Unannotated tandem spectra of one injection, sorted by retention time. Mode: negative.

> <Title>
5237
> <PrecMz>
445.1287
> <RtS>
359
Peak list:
45.995 (rel. 4.1)
61.989 (rel. 100.0)
74.021 (rel. 2.1)
74.027 (rel. 4.1)
93.983 (rel. 2.1)
118.049 (rel. 6.2)
128.035 (rel. 2.1)
141.017 (rel. 2.1)
156.025 (rel. 2.1)
173.091 (rel. 2.1)
275.009 (rel. 2.1)
281.053 (rel. 2.1)
281.089 (rel. 2.1)
358.165 (rel. 4.1)
358.192 (rel. 2.1)
415.224 (rel. 2.1)

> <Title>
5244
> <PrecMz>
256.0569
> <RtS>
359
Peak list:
61.993 (rel. 100.0)
118.052 (rel. 50.0)

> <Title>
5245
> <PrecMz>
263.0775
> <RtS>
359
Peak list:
59.017 (rel. 100.0)
74.022 (rel. 50.0)
87.007 (rel. 50.0)
137.041 (rel. 50.0)
147.071 (rel. 100.0)
206.948 (rel. 50.0)

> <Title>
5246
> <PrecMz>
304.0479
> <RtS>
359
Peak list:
72.991 (rel. 25.0)
74.027 (rel. 75.0)
78.958 (rel. 25.0)
83.016 (rel. 25.0)
89.028 (rel. 50.0)
100.022 (rel. 25.0)
101.026 (rel. 25.0)
118.047 (rel. 100.0)
144.067 (rel. 25.0)
163.072 (rel. 25.0)

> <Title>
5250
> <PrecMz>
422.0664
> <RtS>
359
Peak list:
74.023 (rel. 20.0)
89.021 (rel. 20.0)
105.994 (rel. 40.0)
118.049 (rel. 80.0)
128.033 (rel. 20.0)
162.017 (rel. 60.0)
200.049 (rel. 20.0)
221.070 (rel. 40.0)
227.062 (rel. 40.0)
259.039 (rel. 40.0)
259.075 (rel. 20.0)
263.100 (rel. 40.0)
281.067 (rel. 20.0)
281.112 (rel. 100.0)

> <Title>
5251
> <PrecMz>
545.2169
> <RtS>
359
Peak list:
61.988 (rel. 33.3)
119.037 (rel. 33.3)
162.076 (rel. 100.0)
259.086 (rel. 33.3)
281.110 (rel. 100.0)
303.040 (rel. 33.3)
344.009 (rel. 33.3)
515.281 (rel. 33.3)

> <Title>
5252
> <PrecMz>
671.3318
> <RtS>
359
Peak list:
385.056 (rel. 22.3)
471.227 (rel. 11.1)
627.300 (rel. 44.6)
671.341 (rel. 100.0)

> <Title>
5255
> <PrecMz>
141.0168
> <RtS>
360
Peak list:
59.017 (rel. 100.0)

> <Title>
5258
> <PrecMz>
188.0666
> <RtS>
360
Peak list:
41.999 (rel. 100.0)
74.021 (rel. 50.0)
85.034 (rel. 50.0)
98.026 (rel. 100.0)
99.921 (rel. 50.0)

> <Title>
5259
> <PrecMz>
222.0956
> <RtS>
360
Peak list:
59.013 (rel. 66.7)
62.991 (rel. 33.3)
71.012 (rel. 33.3)
72.044 (rel. 33.3)
74.027 (rel. 66.7)
80.915 (rel. 33.3)
84.047 (rel. 100.0)
88.040 (rel. 66.7)
178.067 (rel. 33.3)

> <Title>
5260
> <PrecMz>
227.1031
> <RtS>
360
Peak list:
102.056 (rel. 100.0)
128.031 (rel. 66.7)
146.030 (rel. 33.3)
148.965 (rel. 33.3)

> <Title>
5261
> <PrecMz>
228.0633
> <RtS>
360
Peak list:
42.002 (rel. 5.5)
69.012 (rel. 10.9)
78.960 (rel. 100.0)
79.959 (rel. 16.4)
96.966 (rel. 10.9)
148.026 (rel. 27.3)
151.056 (rel. 5.5)
152.033 (rel. 5.5)
154.030 (rel. 16.4)

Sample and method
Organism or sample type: Homo sapiens
Instrument: ABI Sciex 6600 TripleTOF
Study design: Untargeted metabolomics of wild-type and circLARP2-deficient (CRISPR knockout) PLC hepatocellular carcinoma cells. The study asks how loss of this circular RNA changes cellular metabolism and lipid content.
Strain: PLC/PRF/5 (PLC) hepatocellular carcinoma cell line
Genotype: wild type
Material: Cultured cells
Sample: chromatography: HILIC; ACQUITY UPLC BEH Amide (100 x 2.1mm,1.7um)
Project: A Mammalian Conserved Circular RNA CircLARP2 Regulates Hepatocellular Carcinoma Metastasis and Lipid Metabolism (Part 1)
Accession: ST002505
